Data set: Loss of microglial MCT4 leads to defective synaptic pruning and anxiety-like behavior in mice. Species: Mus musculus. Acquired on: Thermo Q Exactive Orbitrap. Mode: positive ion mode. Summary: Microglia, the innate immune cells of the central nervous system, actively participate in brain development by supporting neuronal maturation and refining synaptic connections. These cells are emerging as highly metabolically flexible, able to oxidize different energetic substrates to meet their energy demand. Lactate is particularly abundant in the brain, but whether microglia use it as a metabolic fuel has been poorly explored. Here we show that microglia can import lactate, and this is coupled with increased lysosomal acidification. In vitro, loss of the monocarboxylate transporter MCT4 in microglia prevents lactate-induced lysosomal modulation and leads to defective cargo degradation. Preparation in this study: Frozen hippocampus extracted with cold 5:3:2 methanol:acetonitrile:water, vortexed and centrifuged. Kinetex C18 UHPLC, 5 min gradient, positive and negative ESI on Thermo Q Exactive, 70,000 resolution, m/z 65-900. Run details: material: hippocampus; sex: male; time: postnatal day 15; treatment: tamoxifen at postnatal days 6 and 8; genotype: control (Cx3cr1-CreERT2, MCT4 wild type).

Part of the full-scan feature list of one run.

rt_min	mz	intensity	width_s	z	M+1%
3.80	132.035	3.6e6	3	-	-
3.80	208.016	2.9e6	2	1	6
3.80	113.017	2.9e6	4	-	-
3.80	131.035	2.9e6	3	-	-
3.80	137.000	2.7e6	3	-	-
3.80	199.015	2.2e6	6	1	13
3.80	194.022	2.1e6	5	-	-
3.80	209.013	1.9e6	3	-	-
3.80	458.873	1.9e6	2	-	-
3.80	179.014	1.7e6	3	-	-
3.80	157.006	1.7e6	4	-	-
3.80	133.530	1.7e6	3	-	-
3.80	103.955	1.3e6	2	-	-
3.80	228.008	1.2e6	3	-	-
3.80	143.981	1.2e6	3	-	-
3.80	222.016	1.2e6	3	-	-
3.80	227.010	1.1e6	2	-	-
3.80	285.893	1.1e6	2	-	-
3.80	246.862	1.1e6	2	-	-
3.80	432.764	1.0e6	3	2	60
3.80	135.992	9.9e5	3	-	-
3.80	91.505	9.8e5	2	-	-
3.80	417.847	9.7e5	3	-	-
3.80	100.011	9.7e5	7	-	-
3.80	123.040	9.7e5	7	-	-
3.80	161.995	9.4e5	2	-	-
3.80	433.819	9.3e5	2	-	-
3.80	290.887	8.6e5	2	-	-
3.80	129.959	8.6e5	3	-	-
3.80	359.819	8.6e5	2	-	-
3.80	133.033	8.1e5	4	-	-
3.80	82.022	7.9e5	1	-	-
3.80	310.948	7.7e5	3	-	-
3.80	102.034	1.6e8	3	1	0
3.80	81.521	1.5e7	1	-	-
3.80	154.996	1.0e6	3	-	-
3.81	83.060	1.2e8	4	-	-
3.81	141.959	1.1e7	4	1	2
3.81	110.519	1.1e7	4	-	-
3.81	123.049	7.5e6	4	-	-
3.81	208.039	7.2e6	5	1	6
3.81	88.509	4.0e6	3	-	-
3.81	90.008	3.6e6	5	-	-
3.81	155.991	3.5e6	7	1	16
3.81	102.533	2.1e6	4	-	-
3.81	124.544	1.5e6	4	-	-
3.81	399.770	1.3e6	4	-	-
3.81	103.032	1.3e6	4	-	-
3.81	90.007	1.2e6	5	-	-
3.81	96.961	9.2e5	3	-	-
3.81	110.020	7.4e8	4	1	0
3.81	110.521	7.4e7	4	1	5
3.81	122.547	7.0e7	4	-	-
3.81	89.507	7.0e7	3	-	-
3.81	111.020	5.6e7	4	-	-
3.81	109.023	4.8e7	4	1	1
3.81	167.013	3.5e7	5	1	5
3.81	98.512	2.7e7	5	-	-
3.81	102.536	1.3e7	5	-	-
3.81	183.989	6.6e6	3	1	6
3.81	174.999	5.9e6	3	2	14
3.81	180.045	4.8e6	7	-	-
3.81	68.993	4.8e6	3	-	-
3.81	109.524	3.1e6	5	-	-
3.81	90.507	2.8e6	2	-	-
3.81	91.006	2.2e6	3	-	-
3.81	408.258	2.1e6	3	-	-
3.81	97.515	1.6e6	6	1	14
3.81	200.996	1.6e6	5	-	-
3.81	154.486	1.6e6	3	-	-
3.81	129.536	1.3e6	3	-	-
3.81	393.740	1.2e6	3	2	45
3.81	119.026	1.2e6	6	-	-
3.81	123.046	1.1e6	4	-	-
3.81	84.057	8.7e5	5	-	-
3.82	155.987	1.2e6	7	-	-
3.82	158.986	2.2e6	8	-	-
3.83	154.990	2.1e8	7	1	4
3.83	139.018	3.2e7	7	1	4
3.83	113.964	2.1e7	10	-	-
3.83	152.995	1.3e7	7	1	4
3.83	97.991	8.2e6	16	1	2
3.83	178.991	8.7e5	12	-	-
3.84	84.064	6.9e6	6	1	2
3.84	90.526	5.0e6	5	-	-
3.84	223.988	2.5e6	14	-	-
3.84	167.999	2.5e6	10	-	-
3.84	318.887	2.0e6	5	1	11
3.84	195.994	1.5e6	7	-	-
3.84	149.988	9.6e5	6	-	-
3.84	165.983	8.5e5	6	-	-
3.84	77.999	8.2e5	7	-	-
3.85	102.034	1.1e8	4	-	-
3.85	172.957	8.9e6	5	1	4
3.85	213.983	8.5e6	4	1	5
3.86	83.060	1.3e8	3	-	-
3.86	68.993	2.1e6	2	-	-
3.87	199.030	2.1e6	16	-	-
3.87	111.541	7.9e5	6	-	-
3.87	81.521	6.9e6	2	-	-
3.88	84.058	8.9e5	4	-	-
3.90	83.060	1.0e8	3	-	-
3.90	68.993	1.4e6	3	-	-
3.93	109.023	1.2e7	11	1	14
3.93	110.022	2.9e6	2	-	-
3.93	110.016	1.6e6	6	-	-
3.93	84.057	7.9e5	2	-	-
3.94	88.509	1.0e6	7	-	-
3.95	83.060	1.0e8	1	1	0
3.95	102.034	6.4e7	4	-	-
3.95	89.507	1.9e7	3	-	-
3.95	81.521	7.1e6	4	-	-
3.98	83.060	9.3e7	2	-	-
3.99	143.040	4.6e6	9	-	-
3.99	76.039	2.4e6	9	-	-
3.99	171.035	1.7e6	18	-	-
3.99	68.993	1.1e6	4	-	-
3.99	84.058	8.2e5	10	-	-
3.99	102.034	6.1e7	4	-	-
3.99	98.512	1.4e7	5	-	-
3.99	81.521	6.6e6	4	-	-
3.99	110.016	1.1e6	3	-	-
4.00	83.060	9.1e7	2	-	-
4.03	122.547	1.4e7	9	1	1
4.03	89.507	1.3e7	3	-	-
4.03	81.521	6.2e6	3	-	-
4.04	110.017	8.3e5	6	-	-
4.07	90.526	4.9e6	10	-	-
4.07	76.039	2.4e6	4	-	-
4.09	90.526	5.3e6	2	-	-
4.09	102.034	5.1e7	4	-	-
4.09	89.507	1.1e7	5	-	-
4.09	137.988	4.6e6	4	1	4
4.09	143.040	4.5e6	13	-	-
4.09	185.115	9.2e5	19	-	-
4.10	81.521	5.7e6	2	-	-
4.10	227.983	1.3e6	12	1	8
4.10	234.957	1.2e6	19	-	-
4.12	83.060	5.6e7	2	-	-
4.14	98.512	1.3e7	7	-	-
4.14	90.526	6.1e6	2	-	-
4.15	199.988	6.7e6	13	-	-
4.15	137.988	4.6e6	6	-	-
4.15	171.993	3.2e6	12	-	-
4.15	128.951	2.8e6	16	-	-
4.15	111.984	1.1e6	15	-	-
4.16	186.956	2.0e6	24	-	-
4.16	83.060	4.5e7	1	1	5
4.17	98.512	1.4e7	2	-	-
4.18	83.060	4.7e7	7	-	-
4.20	90.526	6.8e6	1	-	-
4.20	81.521	4.8e6	3	-	-
4.20	110.522	4.7e6	8	-	-
4.20	113.964	1.3e7	8	-	-
4.21	98.512	1.4e7	3	-	-
4.22	102.034	3.5e7	3	-	-
4.22	99.531	1.4e6	8	-	-
4.23	90.526	7.4e6	3	-	-
4.25	89.507	6.5e6	7	-	-
4.26	98.512	1.6e7	4	-	-
4.26	90.526	9.3e6	2	-	-
4.26	81.521	4.8e6	8	-	-
4.26	143.997	1.2e6	8	-	-
4.27	102.034	2.9e7	7	-	-
4.31	83.060	1.8e7	8	-	-
4.31	98.512	1.6e7	4	-	-
4.31	141.959	4.0e6	2	-	-
4.32	90.526	9.4e6	1	-	-
4.33	70.013	9.0e5	8	-	-
4.34	79.018	1.5e6	6	-	-
4.35	113.964	1.5e7	10	-	-
4.35	109.023	1.9e6	8	-	-
4.36	90.526	1.1e7	3	-	-
4.38	98.512	1.8e7	6	-	-
4.38	81.521	3.7e6	3	-	-
4.42	89.507	3.9e6	2	-	-
4.44	89.507	3.3e6	2	-	-
4.44	98.512	1.8e7	3	-	-
4.46	83.061	9.1e6	1	-	-
4.47	110.522	1.4e6	4	-	-
4.48	79.018	2.7e6	10	-	-
4.48	70.013	1.3e6	11	-	-
4.49	83.061	6.6e6	2	-	-
4.50	159.969	3.5e6	11	-	-
4.52	102.034	1.1e7	5	-	-
4.54	113.964	1.5e7	4	-	-
4.55	70.013	1.4e6	2	-	-
4.56	90.526	1.2e7	14	1	0
4.56	79.018	3.3e6	3	-	-
4.56	89.507	2.2e6	2	-	-
4.60	79.018	3.4e6	4	-	-
4.61	113.964	1.5e7	2	-	-
4.61	83.061	6.4e6	3	-	-
4.61	102.034	8.9e6	4	-	-
4.61	159.969	4.5e6	8	-	-
4.62	90.526	1.0e7	2	-	-
4.63	70.013	1.4e6	5	-	-
4.64	98.512	1.5e7	4	-	-
4.64	102.034	7.7e6	3	-	-
4.64	79.018	3.4e6	7	-	-
4.65	88.023	1.3e6	15	-	-
4.65	113.964	1.6e7	1	-	-
4.65	159.969	4.7e6	1	-	-
4.66	141.959	7.6e6	25	-	-
4.66	70.013	1.4e6	2	-	-
4.67	90.526	1.1e7	2	-	-
4.70	89.507	2.3e6	5	-	-
4.70	70.013	1.4e6	3	-	-
4.75	79.018	3.3e6	1	-	-
4.75	70.013	1.4e6	6	-	-
4.76	83.060	7.6e6	9	-	-
4.76	89.507	2.7e6	5	-	-
4.76	81.521	2.4e6	3	-	-
4.77	98.512	1.6e7	8	-	-
4.79	83.060	7.9e6	7	-	-
4.80	102.034	1.1e7	6	-	-
4.80	110.522	1.0e6	17	-	-
4.83	79.018	3.0e6	3	-	-
4.83	113.964	1.6e7	3	-	-
4.83	159.969	4.6e6	6	-	-
4.83	89.507	2.8e6	1	-	-
4.83	81.521	2.5e6	3	-	-
4.88	83.060	8.0e6	7	-	-
4.88	102.034	1.1e7	6	-	-
4.89	98.512	1.5e7	1	-	-
4.89	110.522	1.0e6	5	-	-
4.89	79.018	2.9e6	2	-	-
4.90	98.512	1.6e7	2	-	-
4.91	81.521	2.3e6	2	-	-
4.92	70.013	1.4e6	4	-	-
4.92	159.969	4.5e6	2	-	-
4.93	89.507	2.9e6	7	-	-
4.93	113.964	1.6e7	3	-	-
4.93	81.521	2.4e6	3	-	-
4.93	111.039	1.5e6	15	-	-
4.96	90.526	1.2e7	5	-	-
4.96	159.969	4.2e6	3	-	-
4.96	81.521	2.7e6	3	-	-
4.97	98.512	1.7e7	4	-	-
4.97	89.507	3.0e6	1	-	-
4.98	81.521	2.3e6	2	-	-
4.98	111.039	1.5e6	3	-	-
